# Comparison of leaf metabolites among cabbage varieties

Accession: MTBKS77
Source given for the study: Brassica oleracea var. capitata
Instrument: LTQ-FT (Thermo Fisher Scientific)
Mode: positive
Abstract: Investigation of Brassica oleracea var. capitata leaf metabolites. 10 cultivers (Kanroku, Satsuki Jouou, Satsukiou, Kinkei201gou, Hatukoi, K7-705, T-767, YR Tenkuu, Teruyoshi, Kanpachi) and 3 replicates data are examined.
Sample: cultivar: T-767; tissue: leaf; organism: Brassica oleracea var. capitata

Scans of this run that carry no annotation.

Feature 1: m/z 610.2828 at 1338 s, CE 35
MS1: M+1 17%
-----
(448.2733,100.0);
(397.2302,95.8);
(398.2338,24.0);
(577.2610,23.9);
(449.2328,22.3);
(195.1086,14.8);
(365.2161,11.8);
(436.2044,11.8);
(368.1098,10.7);
(578.4126,7.8);
(236.1905,7.4)
-----

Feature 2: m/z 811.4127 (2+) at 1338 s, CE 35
-----
(736.6365,100.0);
(680.0701,45.0);
(737.4715,22.5);
(788.1564,19.5);
(1164.5691,15.0);
(722.6749,14.3);
(1165.5991,12.6);
(666.1273,12.5);
(680.9761,12.1);
(793.6224,6.9);
(1065.5171,6.3);
(1066.6096,5.7);
(789.0486,5.7);
(1222.5116,5.5);
(1221.5209,5.2);
(801.6251,4.6)
-----

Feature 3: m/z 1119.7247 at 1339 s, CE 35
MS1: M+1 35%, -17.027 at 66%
-----
(828.3522,100.0);
(1028.5181,71.0);
(1078.7728,36.9);
(1090.1631,23.9);
(1031.0033,21.9);
(1055.3462,17.7);
(911.0055,14.2);
(592.1483,12.4);
(691.2767,9.4)
-----

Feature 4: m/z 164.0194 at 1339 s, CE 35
-----
(105.0479,100.0);
(104.0995,31.6);
(84.1067,11.7);
(121.0770,10.6);
(73.0862,5.9)
-----

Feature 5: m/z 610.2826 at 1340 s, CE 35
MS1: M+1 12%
-----
(448.2122,100.0);
(397.2189,92.9);
(398.2604,28.5);
(449.2258,28.2);
(577.3068,21.1);
(436.1302,14.0);
(195.0957,13.9);
(365.2190,12.3);
(578.3884,10.9);
(368.2167,10.5);
(236.1554,8.4);
(366.2603,4.7)
-----

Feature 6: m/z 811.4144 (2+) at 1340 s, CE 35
-----
(736.7362,100.0);
(680.2232,57.0);
(737.5710,32.8);
(788.3445,22.2);
(1165.5519,21.2);
(681.0373,14.6);
(722.7297,13.4);
(1164.5413,11.0);
(666.2063,10.1);
(1066.5243,8.3);
(1222.5518,7.8);
(723.4946,7.3);
(794.1011,7.2);
(793.4606,7.1);
(789.0230,6.6);
(1065.5381,5.7);
(1166.5765,5.5);
(728.3904,5.2)
-----

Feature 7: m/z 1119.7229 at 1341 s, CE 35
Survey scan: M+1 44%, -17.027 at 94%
-----
(898.3303,100.0);
(1075.2377,34.8);
(927.1772,25.0);
(683.2802,23.3);
(905.1926,17.7);
(552.1626,16.7);
(720.4012,14.4);
(647.3463,10.7);
(1091.7949,8.7);
(1087.3933,8.4);
(644.5043,5.1);
(533.2497,4.7)
-----

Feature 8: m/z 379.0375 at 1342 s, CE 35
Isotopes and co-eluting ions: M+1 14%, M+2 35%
-----
(310.9791,100.0);
(310.0692,42.0)
-----

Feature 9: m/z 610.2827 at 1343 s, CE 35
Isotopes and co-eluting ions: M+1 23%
-----
(448.2085,100.0);
(397.2986,96.1);
(398.2589,27.1);
(449.2289,24.8);
(577.3048,24.1);
(195.1366,15.9);
(436.1361,14.7);
(365.2109,11.0);
(368.1893,10.7);
(578.3197,10.4);
(236.1519,7.2)
-----

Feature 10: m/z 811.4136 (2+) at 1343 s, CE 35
-----
(737.0229,100.0);
(736.3048,81.8);
(680.5165,52.1);
(679.8420,42.7);
(1164.5505,29.0);
(722.7490,20.5);
(1165.6204,18.8);
(788.5660,18.5);
(666.2188,18.1);
(787.8636,14.4);
(1065.5732,11.1);
(1221.6471,9.9);
(793.2377,9.6);
(1066.4979,9.2);
(794.1219,9.1);
(1222.5753,7.1);
(728.1406,6.3);
(802.1979,6.2)
-----

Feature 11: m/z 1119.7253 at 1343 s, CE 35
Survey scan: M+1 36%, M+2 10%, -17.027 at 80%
-----
(988.0173,100.0);
(795.6603,80.7);
(1091.4490,51.3);
(957.6007,51.2);
(1096.2035,41.0);
(1070.1600,39.6);
(902.8126,38.4);
(1055.3582,23.2);
(800.6232,17.3)
-----

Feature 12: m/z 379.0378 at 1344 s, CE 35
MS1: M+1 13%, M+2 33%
-----
(310.9868,100.0);
(310.0083,31.1)
-----

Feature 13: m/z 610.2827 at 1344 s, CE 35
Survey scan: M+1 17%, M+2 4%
-----
(448.2479,100.0);
(397.2514,93.4);
(398.2682,38.2);
(449.2405,37.5);
(577.2807,22.6);
(195.1259,17.0);
(436.1301,15.2);
(578.2723,12.7);
(368.1492,12.0);
(365.2065,10.7);
(236.1403,8.1);
(366.1983,5.6);
(437.2542,4.3);
(369.2808,4.1)
-----

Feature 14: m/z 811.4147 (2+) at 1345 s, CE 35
-----
(736.7097,100.0);
(680.1526,35.5);
(788.1973,16.6);
(737.5290,16.3);
(666.1895,12.0);
(1165.5884,11.3);
(680.9946,10.6);
(722.7164,10.4);
(1164.5540,10.0);
(789.0114,8.7);
(793.2546,7.3);
(1065.5272,6.2);
(728.1196,5.4);
(723.5201,5.2);
(1066.5078,4.8);
(1222.6007,4.5);
(793.9984,4.5);
(1221.6638,4.3)
-----

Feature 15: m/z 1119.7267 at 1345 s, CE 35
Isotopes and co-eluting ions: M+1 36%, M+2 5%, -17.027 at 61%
-----
(911.1735,100.0);
(1055.6958,61.5);
(929.2943,44.0);
(938.7581,35.1);
(560.0190,17.6);
(1043.6677,14.0)
-----

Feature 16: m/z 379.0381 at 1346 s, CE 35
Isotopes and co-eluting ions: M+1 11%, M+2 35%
-----
(310.9620,100.0);
(309.9899,29.7)
-----

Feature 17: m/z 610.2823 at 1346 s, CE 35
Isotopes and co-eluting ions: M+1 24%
-----
(448.2216,100.0);
(397.2571,98.5);
(449.2545,36.6);
(398.2285,35.5);
(577.2787,21.0);
(195.1854,16.9);
(436.1165,16.4);
(578.3387,14.0);
(365.2640,14.0);
(368.2497,13.4);
(236.1747,8.3);
(366.2781,6.5)
-----

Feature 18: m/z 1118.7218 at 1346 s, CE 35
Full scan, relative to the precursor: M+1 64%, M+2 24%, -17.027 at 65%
-----
(1084.0328,100.0)
-----

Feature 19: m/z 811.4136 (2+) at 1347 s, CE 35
-----
(736.6606,100.0);
(680.1154,47.5);
(737.4781,16.1);
(666.2347,15.4);
(1164.5607,13.9);
(788.5170,12.5);
(680.9605,11.8);
(1165.6301,11.4);
(722.6555,9.9);
(787.8350,6.9);
(793.1763,6.1);
(801.6093,5.6);
(1066.4490,5.5);
(1065.5449,5.5);
(1222.6305,4.7);
(1221.5974,4.7)
-----

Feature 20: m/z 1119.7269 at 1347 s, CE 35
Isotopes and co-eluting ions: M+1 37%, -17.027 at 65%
-----
(1055.2159,100.0);
(656.3521,92.2);
(925.2806,76.9);
(1101.8030,60.6);
(1035.8418,53.1);
(957.4125,51.9);
(1092.7000,40.4);
(878.8804,36.5);
(854.4860,32.2);
(899.0018,29.2);
(964.9169,28.4);
(960.9177,27.6);
(599.7892,24.6);
(969.3163,23.9);
(779.1619,17.8);
(987.7654,14.6);
(1026.5298,6.6)
-----

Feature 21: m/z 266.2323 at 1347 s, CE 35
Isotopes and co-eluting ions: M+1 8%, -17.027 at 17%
-----
(237.9791,100.0);
(202.0664,37.7);
(250.9442,36.5);
(249.1084,16.9);
(166.0704,12.3);
(248.2026,11.2);
(250.0225,7.5);
(174.0722,5.9);
(167.1571,4.8)
-----

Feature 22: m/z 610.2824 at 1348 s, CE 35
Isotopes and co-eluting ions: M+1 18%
-----
(448.1740,100.0);
(397.2374,87.8);
(398.3155,34.2);
(449.2120,31.5);
(577.3091,21.1);
(578.3378,13.7);
(195.1766,13.6);
(368.1494,13.5);
(436.1329,13.2);
(365.1870,10.9);
(236.1086,8.5);
(437.2142,4.2)
-----

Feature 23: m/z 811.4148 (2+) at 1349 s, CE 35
-----
(736.6028,100.0);
(680.1205,50.8);
(737.4658,18.9);
(788.1730,17.6);
(1164.4985,14.7);
(722.6013,13.0);
(1165.5933,10.6);
(666.0525,8.9);
(680.8810,8.6);
(1221.5908,6.3);
(1065.4673,6.1);
(793.6475,5.3);
(727.7348,5.3);
(789.0414,4.6);
(801.8125,4.6);
(1222.5449,4.2)
-----

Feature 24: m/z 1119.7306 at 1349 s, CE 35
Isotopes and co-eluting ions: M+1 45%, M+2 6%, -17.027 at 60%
-----
(1055.3212,100.0);
(765.3317,45.5);
(1091.5530,29.2);
(588.4258,25.7);
(633.6050,24.3);
(586.0823,18.2);
(893.2576,15.8);
(867.2781,12.5);
(1037.2041,11.9);
(990.3140,10.6);
(910.5160,10.4);
(894.3657,7.2);
(657.3190,5.2)
-----

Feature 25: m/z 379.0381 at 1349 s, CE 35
-----
(310.9760,100.0);
(310.0452,40.4)
-----

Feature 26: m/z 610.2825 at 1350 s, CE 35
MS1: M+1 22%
-----
(448.1980,100.0);
(397.2408,97.4);
(398.2898,33.3);
(449.3021,31.0);
(577.2539,24.5);
(436.1656,16.0);
(195.0952,15.4);
(365.2156,12.7);
(578.2955,12.0);
(368.2003,10.8);
(236.1771,7.8);
(366.2164,5.9)
-----

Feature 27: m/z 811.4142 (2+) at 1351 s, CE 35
-----
(736.6462,100.0);
(680.1307,47.9);
(737.4910,23.6);
(788.2418,15.0);
(1164.5541,12.5);
(1165.6284,11.8);
(722.6327,11.5);
(680.9880,10.8);
(666.6198,10.5);
(1222.5884,7.1);
(1066.5012,7.0);
(793.6226,5.9);
(665.8049,5.4);
(789.0046,5.3);
(1065.4880,5.2);
(728.1419,5.2);
(1221.5804,5.1);
(801.7862,4.1)
-----

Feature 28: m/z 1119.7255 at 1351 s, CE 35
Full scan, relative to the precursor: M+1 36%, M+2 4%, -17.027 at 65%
-----
(932.2502,100.0);
(489.4016,81.6);
(1039.9504,41.8);
(1001.2509,36.8);
(603.3143,29.3);
(823.4878,18.1)
-----

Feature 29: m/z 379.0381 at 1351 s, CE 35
-----
(310.9458,100.0);
(310.0394,37.7)
-----

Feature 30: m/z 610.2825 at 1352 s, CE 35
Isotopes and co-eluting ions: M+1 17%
-----
(397.2144,100.0);
(448.2293,94.5);
(398.2299,31.0);
(449.2371,26.5);
(577.2969,22.2);
(195.0594,14.5);
(436.1346,13.2);
(365.2427,11.8);
(578.3192,10.5);
(368.1374,9.5);
(236.2572,7.5);
(366.2943,4.4)
-----

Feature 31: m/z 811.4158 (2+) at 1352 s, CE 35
-----
(736.6249,100.0);
(680.5035,32.5);
(679.8165,27.6);
(737.5032,20.0);
(788.2252,18.2);
(1164.5310,17.4);
(666.0914,16.0);
(1165.5447,11.8);
(722.6411,11.1);
(794.1578,7.5);
(793.1953,7.1);
(1222.6279,7.1);
(1065.5247,7.0);
(789.0004,5.4);
(1221.5365,4.9);
(1066.4380,4.7);
(1166.6367,4.1)
-----

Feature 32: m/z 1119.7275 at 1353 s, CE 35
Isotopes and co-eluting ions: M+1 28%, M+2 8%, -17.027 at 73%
-----
(1090.6511,100.0);
(1101.9731,49.9);
(894.8658,24.6);
(1023.5020,13.4);
(729.4619,11.2);
(962.8738,9.8);
(841.6074,8.3);
(1039.3162,7.7)
-----

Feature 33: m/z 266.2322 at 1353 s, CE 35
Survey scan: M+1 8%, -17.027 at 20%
-----
(237.9652,100.0);
(202.1002,56.7);
(250.8742,47.9);
(166.0907,14.5);
(174.0705,12.6);
(249.1521,10.8);
(167.0898,9.2);
(174.9565,5.1);
(248.1875,5.1);
(168.1297,4.3);
(222.2169,4.0);
(195.1379,4.0)
-----

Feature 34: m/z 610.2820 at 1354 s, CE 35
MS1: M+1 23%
-----
(448.2211,100.0);
(397.2159,97.3);
(398.2338,25.4);
(449.2471,24.0);
(577.3021,21.9);
(436.1470,13.5);
(195.1671,13.4);
(365.2466,12.3);
(368.1948,10.2);
(578.3843,9.4);
(236.1840,7.7);
(366.2151,4.8)
-----

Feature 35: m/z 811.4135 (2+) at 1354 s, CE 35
-----
(736.6267,100.0);
(680.4706,30.1);
(679.8488,28.1);
(788.1240,20.0);
(737.4741,18.3);
(1164.5095,16.9);
(722.6717,13.6);
(666.0969,12.6);
(1165.5947,11.9);
(793.2691,6.9);
(1065.5050,6.7);
(1221.6006,6.3);
(727.6141,6.0);
(801.8200,5.3);
(1222.5781,5.0);
(788.9329,4.8);
(794.0770,4.7);
(994.4668,4.3)
-----

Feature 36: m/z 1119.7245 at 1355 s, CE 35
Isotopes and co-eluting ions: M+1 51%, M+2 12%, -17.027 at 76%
-----
(895.3990,100.0);
(773.5498,60.2);
(980.9285,58.7);
(1014.6069,31.5);
(957.4260,30.1);
(963.5353,26.8);
(694.1413,25.3);
(1001.2537,19.6);
(667.4006,15.7);
(810.9054,15.5);
(507.2700,7.6)
-----

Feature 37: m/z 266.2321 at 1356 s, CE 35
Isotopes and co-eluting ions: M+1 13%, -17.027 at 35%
-----
(238.0204,100.0);
(202.1157,48.7);
(251.0954,28.7);
(249.1611,26.8);
(166.0457,12.6);
(167.1177,8.2);
(252.1771,5.7);
(174.0393,5.2);
(222.9154,4.9);
(202.9664,4.7);
(192.2080,4.5);
(225.0615,4.2)
-----

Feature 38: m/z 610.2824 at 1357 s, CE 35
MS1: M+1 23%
-----
(448.2010,100.0);
(397.2540,97.3);
(398.2256,30.9);
(449.2417,24.8);
(577.2441,23.7);
(195.1808,14.0);
(365.2714,13.9);
(436.2120,12.4);
(368.1367,11.2);
(578.3821,9.7);
(236.2926,7.3);
(366.3231,6.0)
-----

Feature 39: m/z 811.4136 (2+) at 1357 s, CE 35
-----
(736.7755,100.0);
(680.3248,68.4);
(737.4832,41.0);
(788.4283,24.2);
(1165.5659,18.2);
(722.9272,16.3);
(666.1501,14.1);
(1164.5203,11.3);
(1166.7009,10.2);
(1222.6072,9.2);
(793.4583,7.0);
(727.9943,6.8);
(1065.6356,6.6);
(1066.7007,6.3);
(802.3619,5.1);
(1221.5253,5.0);
(794.2656,4.2)
-----

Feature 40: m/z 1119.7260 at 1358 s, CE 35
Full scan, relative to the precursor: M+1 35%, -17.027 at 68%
-----
(691.4608,100.0);
(1101.1958,68.1);
(864.8884,57.5);
(957.5015,51.6);
(955.9890,38.9);
(665.3126,37.9);
(892.9305,25.1);
(703.5092,18.5);
(988.4036,13.7);
(1018.4800,12.3);
(751.4772,10.3);
(962.7007,7.6)
-----

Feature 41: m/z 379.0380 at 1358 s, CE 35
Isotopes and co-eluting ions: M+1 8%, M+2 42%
-----
(310.9822,100.0);
(309.9916,29.8)
-----

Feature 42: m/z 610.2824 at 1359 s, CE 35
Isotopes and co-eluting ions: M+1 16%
-----
(397.2521,100.0);
(448.2039,94.6);
(398.2176,40.4);
(449.2593,33.7);
(577.2879,21.0);
(436.0561,15.3);
(195.0523,14.5);
(578.2661,13.0);
(365.3002,12.5);
(368.2106,11.8);
(437.1100,6.6);
(236.2207,6.0);
(366.3198,4.4)
-----

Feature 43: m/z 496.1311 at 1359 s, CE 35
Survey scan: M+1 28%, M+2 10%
-----
(367.0900,100.0);
(221.0752,10.6);
(237.9425,9.4)
-----

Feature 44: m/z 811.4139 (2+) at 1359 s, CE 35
-----
(736.6866,100.0);
(680.2458,52.4);
(737.5786,31.6);
(1165.5608,16.6);
(788.2388,14.4);
(723.0455,14.3);
(1164.5834,13.1);
(666.1362,10.8);
(681.0336,10.4);
(793.3328,7.6);
(1222.6095,7.6);
(788.9415,7.4);
(794.0865,6.8);
(1066.4039,6.4);
(1166.6880,5.5);
(801.7917,4.6);
(728.3502,4.2);
(722.3456,4.0)
-----

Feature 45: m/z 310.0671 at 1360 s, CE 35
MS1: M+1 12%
-----
(130.1567,100.0);
(181.0343,42.3);
(282.0286,7.2);
(246.0893,4.3)
-----

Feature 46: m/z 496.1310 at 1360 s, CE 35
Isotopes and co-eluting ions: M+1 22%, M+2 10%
-----
(367.0331,100.0);
(221.0186,11.2);
(238.0388,8.0)
-----

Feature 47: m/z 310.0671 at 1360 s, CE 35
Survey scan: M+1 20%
-----
(130.0771,100.0);
(180.9876,44.8);
(281.9679,6.4)
-----

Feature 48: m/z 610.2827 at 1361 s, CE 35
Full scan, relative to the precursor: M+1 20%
-----
(448.2220,100.0);
(397.2387,99.1);
(398.2313,27.5);
(449.3169,26.8);
(577.3007,23.8);
(195.1418,13.1);
(436.1620,11.9);
(365.2776,11.9);
(578.2884,10.3);
(368.2350,9.1);
(236.1651,7.7);
(366.2784,5.6)
-----

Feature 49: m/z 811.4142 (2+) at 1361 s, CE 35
-----
(736.6026,100.0);
(680.4709,29.5);
(679.8366,25.2);
(737.4351,16.3);
(1164.5386,15.2);
(788.0123,14.4);
(722.6762,12.3);
(666.1274,11.5);
(1165.5547,11.2);
(1065.4894,7.1);
(793.2141,7.0);
(801.8363,5.7);
(1221.5612,5.7);
(1222.5397,5.5);
(794.0200,5.1);
(727.9796,4.9)
-----

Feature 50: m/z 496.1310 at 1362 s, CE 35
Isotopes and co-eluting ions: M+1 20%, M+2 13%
-----
(367.0721,100.0);
(221.1034,12.8);
(237.9473,8.0)
-----

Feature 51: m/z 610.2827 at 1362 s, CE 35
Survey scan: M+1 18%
-----
(448.2676,100.0);
(397.2645,95.4);
(577.3074,21.1);
(449.2525,21.1);
(398.2901,21.0);
(195.1911,14.2);
(436.1809,12.3);
(368.1324,11.0);
(365.2554,10.9);
(578.2751,7.4);
(236.1364,7.4)
-----

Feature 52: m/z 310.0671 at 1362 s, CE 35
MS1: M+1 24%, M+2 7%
-----
(130.0882,100.0);
(181.0080,43.7);
(281.9775,7.9);
(246.0919,4.4);
(267.8910,4.0)
-----

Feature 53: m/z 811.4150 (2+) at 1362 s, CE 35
-----
(736.7035,100.0);
(680.4698,56.4);
(737.4610,31.6);
(788.2749,21.1);
(723.1174,15.6);
(1165.6136,15.3);
(679.7910,15.1);
(1164.5620,11.6);
(793.6263,9.6);
(666.4559,9.4);
(1222.5775,7.9);
(1066.5068,7.3);
(789.0102,6.1);
(1166.5911,5.5);
(1065.4744,5.1);
(722.3934,5.1);
(1221.5808,4.9);
(995.5105,4.8)
-----

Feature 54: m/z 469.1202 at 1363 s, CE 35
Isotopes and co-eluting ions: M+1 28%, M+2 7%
-----
(340.1200,100.0);
(211.1233,5.6)
-----

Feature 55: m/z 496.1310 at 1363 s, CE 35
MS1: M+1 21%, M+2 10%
-----
(367.0336,100.0);
(221.0788,11.8);
(238.0273,7.4)
-----

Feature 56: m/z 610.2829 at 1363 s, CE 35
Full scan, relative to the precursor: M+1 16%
-----
(448.2774,100.0);
(397.2375,99.9);
(398.2578,33.0);
(449.2772,27.5);
(577.3195,23.4);
(195.1178,15.3);
(578.3222,12.8);
(365.2812,12.3);
(436.1833,12.2);
(368.2472,11.5);
(236.2777,7.1);
(366.2876,6.1)
-----

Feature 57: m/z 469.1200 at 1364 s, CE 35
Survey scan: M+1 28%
-----
(340.0091,100.0);
(211.0321,4.8)
-----

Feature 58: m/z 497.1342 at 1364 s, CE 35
-----
(368.0911,100.0);
(367.0646,70.9);
(221.0223,12.5);
(237.9708,9.6);
(222.0762,5.7);
(239.0416,5.2)
-----

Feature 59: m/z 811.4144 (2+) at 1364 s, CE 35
-----
(736.6592,100.0);
(680.1252,43.4);
(737.4756,24.7);
(1165.6030,14.2);
(1164.6072,13.0);
(680.9374,12.9);
(788.5220,12.8);
(722.7180,12.2);
(666.5519,8.2);
(1222.6084,6.2);
(1221.6130,6.0);
(793.2365,5.7);
(787.7867,5.5);
(794.1202,4.7);
(801.8257,4.1);
(1066.5286,4.1);
(1065.4565,4.1)
-----

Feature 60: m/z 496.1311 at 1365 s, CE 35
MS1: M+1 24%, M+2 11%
-----
(367.0110,100.0);
(221.1227,12.9);
(238.0117,7.7)
-----
